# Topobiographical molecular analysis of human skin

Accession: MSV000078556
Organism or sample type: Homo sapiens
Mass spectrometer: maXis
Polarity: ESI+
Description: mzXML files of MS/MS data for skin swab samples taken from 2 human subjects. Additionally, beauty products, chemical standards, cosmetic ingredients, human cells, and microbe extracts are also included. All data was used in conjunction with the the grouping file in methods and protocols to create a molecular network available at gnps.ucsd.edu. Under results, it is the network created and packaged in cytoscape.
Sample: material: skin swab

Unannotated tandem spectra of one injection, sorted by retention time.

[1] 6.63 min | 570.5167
553.2350 (100), 554.2350 (46), 371.0965 (33), 133.0385 (17), 271.1686 (12), 555.2410 (11), 221.0607 (11), 177.0499 (9), 372.0947 (8), 315.1761 (6), 327.0829 (6), 309.0823 (6), 265.0685 (6), 222.0608 (5), 353.0994 (5), 538.1432 (4)

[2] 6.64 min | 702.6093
685.2673 (100), 686.2669 (65), 133.0385 (41), 503.1239 (26), 687.2717 (18), 365.0087 (16), 227.1533 (15), 315.1778 (13), 178.0472 (11), 271.1647 (11), 397.1080 (10), 177.0519 (10), 605.2054 (9), 415.1173 (9), 353.0935 (8), 587.2035 (8), 309.0772 (8), 175.0377 (7), 222.0639 (6), 221.0617 (6), 553.2393 (6), 283.0702 (6), 283.1712 (6), 228.0899 (5), 316.1861 (5), 424.0630 (5), 640.6501 (5), 116.0423 (5), 232.9835 (5), 504.3777 (5), 643.1028 (5), 88.8879 (5), 97.0685 (5), 117.0531 (5), 164.0172 (5), 327.0815 (5)

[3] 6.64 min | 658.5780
641.2557 (100), 642.2621 (54), 459.1147 (27), 133.0386 (22), 177.0495 (19), 315.1770 (16), 309.0853 (15), 183.1424 (13), 221.0587 (12), 271.1692 (11), 643.2604 (10), 656.2520 (10), 265.0719 (9), 597.2488 (9), 460.1145 (8), 398.1148 (7), 415.1043 (7), 113.0934 (6), 184.1503 (6), 353.0947 (6), 380.9864 (6), 283.0718 (5), 360.1923 (5), 510.5213 (5), 161.0572 (5), 371.0844 (5), 310.0867 (5), 364.9969 (5), 466.2258 (5), 227.1507 (4), 239.0684 (4), 421.2010 (4), 494.9533 (4), 505.5972 (4), 422.1967 (4), 495.1258 (4)

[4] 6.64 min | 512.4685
495.2140 (100), 496.2164 (24), 133.0391 (21), 327.0863 (16), 177.0494 (15), 257.1559 (13), 221.0586 (13), 301.1662 (11), 213.1477 (7), 497.2164 (7), 406.0999 (6), 265.0710 (5), 505.6856 (4), 328.0884 (4), 509.2218 (4)

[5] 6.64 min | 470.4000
468.2220 (100), 451.2026 (68), 461.6749 (59), 462.1750 (48), 464.1504 (44), 452.2062 (20), 464.6533 (14), 133.0392 (14), 362.0901 (14), 373.0786 (11), 462.6785 (8), 371.1029 (8), 453.2036 (6), 177.0492 (6), 283.0747 (5), 377.0820 (5), 113.0913 (5), 463.1815 (4)

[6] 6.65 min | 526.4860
509.4050 (100), 327.2014 (44), 510.4078 (30), 133.0857 (18), 315.2903 (14), 177.1127 (14), 511.4091 (12), 221.1385 (9), 328.2047 (7), 265.1647 (4), 271.2611 (4), 239.1499 (4)

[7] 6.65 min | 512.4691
495.3887 (100), 327.2014 (37), 496.3915 (33), 133.0862 (28), 177.1124 (26), 301.2755 (14), 221.1384 (14), 257.2465 (12), 497.3947 (10), 213.2219 (9), 406.2497 (7), 328.2071 (6), 510.4125 (6), 509.4019 (6), 283.1781 (6), 265.1630 (5), 239.1465 (5), 406.7431 (5), 243.1497 (4)

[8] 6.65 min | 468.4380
451.3631 (100), 133.0863 (28), 283.1752 (25), 452.3649 (24), 177.1125 (23), 257.2484 (13), 362.2226 (12), 221.1379 (7), 301.2728 (6), 243.1510 (6), 453.3674 (6), 213.2221 (5), 265.1646 (5), 258.2513 (4)

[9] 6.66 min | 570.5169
553.4307 (100), 371.2267 (32), 554.4339 (27), 221.1384 (14), 177.1134 (14), 133.0862 (13), 315.2909 (12), 265.1669 (9), 372.2310 (9), 271.2646 (8), 183.2096 (7), 227.2334 (5), 353.2140 (5), 555.4423 (4), 327.2032 (4)

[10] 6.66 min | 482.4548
465.3798 (100), 283.1749 (39), 466.3821 (27), 133.0859 (14), 177.1120 (10), 221.1387 (8), 271.2609 (7), 315.2882 (5)

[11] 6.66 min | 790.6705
773.5601 (100), 774.5663 (28), 315.2906 (24), 693.4755 (21), 775.5693 (19), 591.3588 (16), 133.0845 (15), 177.1115 (13), 175.0944 (11), 309.1895 (11), 403.3511 (10), 221.1391 (10), 316.2842 (10), 267.1809 (10), 707.4818 (10), 222.1418 (10), 265.1626 (10), 592.3547 (9), 266.1647 (9), 441.2682 (8), 353.2097 (8), 597.4610 (8), 178.1157 (7), 421.3532 (7), 547.3425 (7), 574.3471 (7), 694.4764 (7), 729.5252 (7), 776.5611 (7), 262.1184 (7), 354.2093 (7), 558.5880 (6), 207.1260 (6), 669.6870 (6), 117.0953 (6), 451.3621 (6)

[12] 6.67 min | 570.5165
553.4323 (100), 554.4334 (30), 371.2293 (26), 177.1129 (14), 133.0853 (14), 372.2307 (9), 271.2620 (8), 265.1666 (8), 221.1395 (7), 315.2893 (6), 183.2117 (5), 283.1758 (4), 555.4355 (4), 327.2018 (4)

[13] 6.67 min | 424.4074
407.3345 (100), 239.1480 (34), 408.3387 (28), 133.0861 (25), 177.1124 (14), 221.1367 (8), 169.1933 (6), 409.3360 (6), 257.2478 (6), 151.0988 (5), 315.2879 (5), 301.2780 (5), 240.1533 (4), 318.1609 (4), 421.3579 (4), 318.1944 (4)

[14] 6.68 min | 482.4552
465.3787 (100), 283.1749 (84), 466.3817 (32), 177.1123 (20), 133.0860 (18), 467.3811 (11), 284.1804 (11), 239.1486 (11), 221.1383 (8), 155.1023 (7), 271.2603 (7), 195.1211 (6), 315.2912 (6), 243.1506 (4), 227.2332 (4)

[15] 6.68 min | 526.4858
509.4043 (100), 327.2013 (40), 510.4082 (27), 133.0855 (16), 177.1105 (15), 315.2886 (9), 328.2006 (8), 221.1374 (7), 265.1630 (6), 511.4094 (5), 271.2610 (5)

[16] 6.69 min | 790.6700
773.5624 (100), 774.5670 (43), 133.0853 (39), 177.1135 (30), 265.1640 (24), 775.5638 (22), 309.1945 (17), 353.2180 (12), 591.3614 (12), 315.2895 (11), 266.1645 (10), 271.2634 (9), 127.1508 (8), 397.2490 (7), 227.2348 (7), 707.4781 (7), 221.1390 (7), 397.2405 (7), 161.1169 (6), 183.2086 (6), 787.4997 (6), 316.2970 (5)

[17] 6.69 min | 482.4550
465.3780 (100), 283.1746 (68), 466.3823 (28), 177.1101 (20), 133.0851 (20), 284.1798 (12), 221.1371 (9), 315.2870 (7), 271.2662 (5), 239.1488 (4)

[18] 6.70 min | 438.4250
239.1479 (100), 421.3523 (99), 133.0866 (25), 422.3546 (24), 177.1117 (20), 240.1503 (17), 183.2088 (11), 221.1359 (8), 271.2608 (8), 195.1216 (8), 423.3571 (7), 315.2868 (7), 241.1504 (5), 141.1656 (4)

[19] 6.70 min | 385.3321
133.0851 (100), 145.0151 (100), 155.0965 (91), 177.1080 (87), 163.0315 (85), 130.9974 (57), 139.0524 (54), 189.0449 (54), 277.0878 (54), 383.2710 (54), 164.0728 (52), 180.1219 (52), 274.1008 (52), 149.0418 (50), 161.0109 (50), 252.0864 (50), 265.1560 (50), 178.1183 (48), 199.1215 (48), 233.0680 (48), 234.0707 (48), 371.2364 (48), 100.9895 (46), 119.0020 (46), 168.1161 (46), 197.1151 (46), 258.9189 (46), 175.0962 (44), 221.1443 (44), 273.1668 (44), 296.0266 (44), 229.0667 (41), 271.9458 (41), 365.3209 (41), 366.1726 (41), 207.0586 (33)

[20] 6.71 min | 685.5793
177.1126 (100), 503.3046 (80), 133.0853 (72), 221.1388 (68), 315.2882 (55), 271.2635 (38), 265.1640 (36), 504.3138 (33), 316.2950 (33), 183.2120 (30), 283.1743 (27), 415.2541 (27), 397.2460 (25), 309.1904 (23), 127.1500 (18), 353.2169 (18), 175.0978 (17), 184.2196 (17), 327.2002 (15), 447.3726 (14), 227.2372 (13), 459.2743 (12), 597.4474 (12), 619.4626 (12), 219.1232 (12), 266.1646 (11), 272.2601 (11), 377.3255 (11), 181.2017 (11), 161.1171 (10), 131.0659 (10), 178.1184 (10), 365.1337 (10), 405.1740 (10), 417.0049 (10), 111.1201 (9)

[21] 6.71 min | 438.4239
421.3522 (100), 239.1497 (69), 422.3553 (21), 177.1143 (18), 133.0853 (15), 240.1525 (14), 423.3586 (10), 221.1377 (8), 151.0979 (6), 195.1217 (5), 127.1460 (5)

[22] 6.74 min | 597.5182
133.0853 (100), 415.2536 (84), 177.1120 (63), 221.1378 (55), 315.2879 (43), 265.1637 (38), 271.2620 (21), 416.2571 (20), 327.2021 (20), 227.2373 (18), 371.2280 (17), 183.2098 (15), 309.1887 (15), 397.2455 (13), 353.2183 (12), 377.3200 (12), 161.1179 (11), 316.2891 (11), 272.2716 (10), 113.1299 (9), 283.1794 (9), 421.3605 (9), 127.1456 (9), 224.1576 (8), 509.4250 (8), 553.4431 (8), 134.0928 (8), 263.1594 (8), 252.1625 (7), 317.0062 (7), 180.1301 (7), 244.9036 (7), 135.1001 (7), 232.1374 (7), 266.1678 (7), 178.1155 (6)

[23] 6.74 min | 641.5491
325.1986 (100), 337.1041 (55), 133.0859 (46), 177.1121 (44), 326.2020 (29), 459.2838 (28), 338.1098 (24), 271.2621 (21), 265.1667 (19), 221.1386 (17), 315.2892 (15), 316.2862 (13), 183.2109 (13), 460.2823 (9), 283.1721 (9), 272.2707 (8), 415.2507 (8), 327.1979 (8), 178.1167 (7), 309.1928 (7), 117.0883 (7), 371.2264 (7), 222.1429 (6), 175.0949 (6), 353.2183 (6), 365.1351 (6), 421.3523 (5), 397.2310 (5), 398.2684 (5), 111.1148 (5), 227.2396 (5), 465.3668 (5), 221.1061 (4), 329.2137 (4), 597.4579 (4), 102.0707 (4)

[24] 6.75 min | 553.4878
371.2297 (100), 133.0862 (95), 177.1126 (63), 221.1375 (41), 372.2289 (27), 265.1665 (25), 183.2107 (24), 283.1733 (22), 271.2646 (22), 315.2885 (18), 327.2012 (17), 227.2349 (12), 113.1337 (10), 178.1174 (10), 222.1438 (10), 266.1714 (9), 316.2928 (9), 353.2171 (8), 134.0886 (8), 161.1202 (7), 184.2136 (7), 309.1871 (6), 239.1483 (6), 272.2568 (6), 456.2244 (6), 359.3128 (6), 421.3460 (6), 373.2331 (5), 465.3778 (5), 510.4041 (5), 117.0890 (5), 509.4025 (5), 127.1490 (5), 537.5074 (5), 111.1169 (4), 235.1825 (4)

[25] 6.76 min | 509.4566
327.2017 (100), 133.0853 (57), 177.1122 (40), 221.1400 (27), 315.2879 (22), 328.2020 (22), 239.1506 (20), 283.1764 (13), 271.2655 (11), 227.2345 (10), 465.3882 (9), 183.2135 (9), 117.0906 (7), 265.1664 (7), 316.2895 (7), 134.0901 (6), 310.1865 (5), 272.2592 (5), 258.8616 (5), 329.2047 (5), 422.3549 (5), 228.2382 (5), 178.1142 (5), 164.0985 (4), 127.1487 (4), 199.1021 (4), 242.1371 (4), 272.2838 (4), 128.1438 (4), 146.1219 (4), 166.0936 (4), 201.9908 (4), 472.3055 (4), 473.2954 (4)

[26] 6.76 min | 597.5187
133.0861 (100), 415.2528 (66), 177.1116 (57), 221.1401 (52), 416.2528 (35), 315.2889 (30), 271.2587 (26), 327.2017 (24), 183.2104 (22), 265.1644 (17), 553.4338 (17), 371.2185 (16), 227.2374 (14), 89.0601 (12), 239.1482 (11), 113.1386 (11), 223.1555 (11), 127.1474 (10), 134.0896 (10), 178.1158 (10), 309.1929 (10), 316.2940 (9), 222.1414 (9), 161.1195 (8), 283.1714 (8), 142.1715 (8), 491.3981 (8), 114.1340 (7), 353.2226 (7), 360.3148 (7), 336.9166 (7), 359.3169 (7), 181.1856 (7), 204.1355 (7), 409.3322 (7), 255.2469 (6)

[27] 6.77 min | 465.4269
283.1750 (100), 133.0861 (57), 177.1118 (42), 284.1779 (12), 183.2099 (11), 221.1377 (10), 239.1499 (10), 127.1457 (8), 113.1315 (7), 195.1252 (6), 271.2625 (6), 178.1167 (5), 377.3215 (5), 131.0703 (4), 265.1644 (4)

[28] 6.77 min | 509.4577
327.2009 (100), 133.0866 (43), 177.1128 (40), 315.2874 (14), 271.2654 (11), 221.1373 (11), 328.2039 (10), 239.1488 (9), 178.1148 (9), 183.2094 (8), 131.0718 (7), 283.1756 (6), 184.2105 (6), 329.1951 (6), 301.2856 (5), 316.2904 (5), 117.0897 (5), 265.1664 (5), 309.1866 (5), 353.7182 (4)

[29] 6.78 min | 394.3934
195.1229 (100), 377.3259 (54), 133.0861 (18), 378.3287 (14), 196.1272 (11), 177.1115 (8), 183.2110 (5)

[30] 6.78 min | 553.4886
371.2276 (100), 133.0861 (86), 177.1135 (60), 221.1389 (34), 183.2123 (32), 271.2654 (27), 315.2897 (24), 327.2016 (21), 372.2315 (19), 127.1535 (11), 239.1460 (11), 283.1752 (11), 134.0914 (10), 161.1193 (10), 265.1643 (9), 227.2379 (9), 178.1162 (8), 309.1901 (8), 509.4101 (7), 465.3741 (7), 310.1884 (7), 113.1313 (6), 181.1950 (6), 527.9986 (6), 117.0900 (6), 551.3629 (6), 179.1229 (6), 105.0679 (6), 504.3174 (6), 316.2932 (5), 373.2328 (5), 131.0717 (5), 466.3744 (5), 353.2152 (5), 188.1041 (5), 520.1364 (5)
